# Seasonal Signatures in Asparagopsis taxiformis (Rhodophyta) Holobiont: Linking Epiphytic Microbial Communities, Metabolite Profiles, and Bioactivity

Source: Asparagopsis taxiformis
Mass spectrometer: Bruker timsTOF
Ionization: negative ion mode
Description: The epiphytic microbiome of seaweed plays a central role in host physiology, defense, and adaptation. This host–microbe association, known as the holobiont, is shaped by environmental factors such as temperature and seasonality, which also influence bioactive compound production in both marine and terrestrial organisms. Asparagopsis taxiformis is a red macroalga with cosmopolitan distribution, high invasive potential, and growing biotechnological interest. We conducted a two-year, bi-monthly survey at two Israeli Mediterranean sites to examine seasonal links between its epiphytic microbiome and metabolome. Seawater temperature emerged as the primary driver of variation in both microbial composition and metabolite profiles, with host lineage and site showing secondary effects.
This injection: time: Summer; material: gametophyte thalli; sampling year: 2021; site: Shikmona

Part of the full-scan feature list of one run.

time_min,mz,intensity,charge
10.78,765.5542,2.1e3,-
10.78,657.3336,1.9e3,-
10.81,719.9590,4.1e3,-
10.81,837.5374,3.8e3,1
10.81,761.5702,3.5e3,-
10.81,723.4532,3.3e3,-
10.81,618.2808,2.9e3,-
10.81,232.9242,2.8e3,-
10.81,705.1727,2.8e3,3
10.81,704.8721,2.7e3,-
10.81,740.2165,2.6e3,-
10.81,704.7005,2.5e3,3
10.81,527.4460,2.4e3,-
10.81,727.4111,2.3e3,-
10.81,669.6033,2.2e3,-
10.81,779.5733,1.9e3,-
10.84,719.7785,3.6e3,3
10.84,681.4109,3.5e3,-
10.84,493.3901,3.0e3,-
10.84,808.2783,2.9e3,-
10.84,738.2187,2.7e3,-
10.84,692.5783,2.3e3,-
10.84,582.3576,2.3e3,-
10.84,103.0038,2.2e3,-
10.84,683.4209,2.2e3,-
10.84,553.3108,2.1e3,-
10.84,569.2818,2.1e3,-
10.87,845.6347,3.5e3,1
10.87,753.5469,2.9e3,-
10.87,681.4905,2.8e3,-
10.87,311.1170,2.6e3,-
10.87,572.3271,2.5e3,-
10.87,511.2591,2.4e3,-
10.87,815.5860,2.0e3,-
10.91,514.3598,4.1e3,-
10.91,478.8659,3.5e3,-
10.91,562.4396,2.7e3,-
10.91,554.3613,2.3e3,-
10.94,421.1482,3.7e3,-
10.94,411.3833,3.5e3,-
10.94,790.5347,3.2e3,-
10.97,299.0442,3.6e3,-
10.97,284.2609,3.2e3,-
10.97,425.1846,2.5e3,-
10.97,907.4314,1.7e3,-
10.97,653.3578,1.6e3,-
10.97,735.4374,1.6e3,-
11.00,332.2876,3.0e3,-
11.00,170.8448,3.0e3,-
11.00,174.8408,2.9e3,-
11.00,189.8738,2.0e3,-
11.00,839.5519,1.6e3,-
11.00,163.0430,1.6e3,-
11.03,487.2677,4.0e3,-
11.03,525.3097,3.9e3,-
11.03,288.7783,3.8e3,-
11.03,871.4588,2.9e3,1
11.03,531.3716,2.6e3,-
11.03,196.8425,2.5e3,-
11.03,692.5788,2.3e3,-
11.03,763.5732,2.2e3,-
11.03,325.1841,1.6e3,-
11.05,840.4765,3.9e3,-
11.05,383.3524,3.6e3,-
11.05,510.2622,3.2e3,-
11.05,864.5205,2.7e3,-
11.05,549.4212,2.0e3,-
11.05,279.8125,1.8e3,-
11.05,275.0539,1.8e3,-
11.05,724.6443,1.7e3,-
11.05,313.0783,1.6e3,-
11.05,702.4946,1.6e3,-
11.05,722.5456,1.4e3,-
11.08,363.1842,3.2e3,-
11.08,624.5200,3.1e3,-
11.08,365.2179,2.9e3,-
11.08,611.4669,2.4e3,-
11.08,674.2633,2.0e3,-
11.08,357.2461,1.8e3,-
11.08,341.1735,1.7e3,-
11.11,141.0167,3.8e3,-
11.11,302.9872,3.3e3,-
11.11,443.1407,3.3e3,-
11.11,760.6195,2.9e3,1
11.11,804.4992,2.7e3,-
11.11,144.9645,2.0e3,-
11.11,591.4271,1.5e3,-
11.14,367.1613,3.4e3,-
11.14,827.5049,2.8e3,-
11.14,837.5361,2.6e3,-
11.14,919.4447,2.5e3,-
11.14,850.5041,2.5e3,-
11.14,172.9103,2.4e3,-
11.14,117.9286,2.4e3,-
11.14,842.4747,2.0e3,-
11.14,852.5571,1.9e3,-
11.14,381.3730,1.6e3,-
11.14,605.4455,1.6e3,-
11.14,469.2281,1.6e3,-
11.16,486.2720,2.7e3,-
11.16,239.0936,2.6e3,-
11.16,199.1697,2.1e3,-
11.16,129.0555,2.0e3,-
11.16,602.4620,1.9e3,-
11.16,647.4890,1.8e3,-
11.16,523.3378,1.7e3,-
11.16,163.0962,1.4e3,-
11.16,865.5230,1.4e3,-
11.18,689.5040,3.7e3,1
11.18,759.6156,2.9e3,-
11.18,126.9218,2.8e3,-
11.18,556.4569,2.5e3,-
11.18,973.5089,2.5e3,-
11.18,124.9242,2.3e3,-
11.18,959.4926,2.0e3,-
11.18,292.8924,1.7e3,-
11.18,591.4617,1.4e3,-
11.21,761.5724,4.2e3,1
11.21,807.5243,3.5e3,-
11.21,409.4042,3.1e3,-
11.21,722.4210,2.6e3,1
11.21,420.8421,2.4e3,-
11.21,783.4805,2.4e3,-
11.21,616.4773,2.3e3,-
11.21,487.3997,2.2e3,-
11.21,499.4722,2.1e3,-
11.21,691.5204,1.7e3,-
11.21,665.4891,1.7e3,-
11.21,794.5123,1.7e3,-
11.21,918.4374,1.5e3,-
11.24,513.4882,3.9e3,-
11.24,833.4960,3.2e3,-
11.24,949.4640,3.1e3,1
11.24,843.5240,3.0e3,-
11.24,708.2499,2.8e3,-
11.24,874.7157,1.7e3,-
11.24,489.4431,1.4e3,-
11.24,221.1545,1.3e3,-
11.26,708.4058,3.7e3,1
11.26,857.5403,3.2e3,-
11.26,712.5358,2.7e3,-
11.26,666.3019,2.5e3,-
11.26,681.3193,1.8e3,-
11.26,367.3577,1.7e3,-
11.26,327.2722,1.7e3,-
11.26,456.2688,1.7e3,-
11.26,694.3898,1.7e3,-
11.26,703.2986,1.6e3,-
11.29,556.3001,3.8e3,-
11.29,405.0362,3.5e3,-
11.29,391.0206,3.4e3,-
11.29,305.0027,2.3e3,-
11.31,592.4942,2.9e3,-
11.31,536.2942,1.9e3,-
11.31,361.2580,1.6e3,-
11.33,298.2391,3.7e3,-
11.33,680.3745,2.6e3,-
11.33,624.5203,1.8e3,-
11.33,359.2618,1.3e3,-
11.37,301.0399,1.3e3,-
11.38,787.5494,1.5e3,-
11.38,714.3384,1.5e3,-
11.38,316.7395,1.1e3,-
11.40,674.2859,2.6e3,-
11.40,352.2044,1.2e3,-
11.42,720.2951,4.2e3,-
11.44,640.4704,1.9e3,-
11.44,555.3541,1.5e3,-
11.45,423.4202,2.3e3,-
11.45,328.2855,1.9e3,-
11.45,374.8598,1.9e3,-
11.47,937.5867,3.0e3,1
11.47,584.5252,2.3e3,-
11.47,314.8931,1.9e3,-
11.49,119.0349,3.9e3,-
11.49,479.3223,1.5e3,-
11.49,723.5399,1.2e3,-
11.51,695.4260,1.9e3,-
11.51,105.0193,1.7e3,-
11.51,598.5403,1.7e3,-
11.51,292.8989,1.3e3,-
11.53,566.4783,4.1e3,1
11.53,316.8893,3.8e3,-
11.53,507.3542,2.0e3,-
11.53,290.9036,1.4e3,-
11.57,574.4958,2.4e3,-
11.57,668.3169,1.8e3,-
11.57,379.8506,1.7e3,-
11.59,440.8133,3.8e3,-
11.59,234.9203,2.5e3,-
11.59,174.9534,2.3e3,-
11.59,381.0130,1.4e3,-
11.61,458.8245,1.6e3,-
11.63,156.9431,2.3e3,-
11.63,682.3328,1.8e3,-
11.65,163.0960,3.4e3,-
11.65,491.2295,2.1e3,-
11.65,447.2348,1.3e3,-
11.65,383.0087,1.3e3,-
11.67,284.2596,4.0e3,-
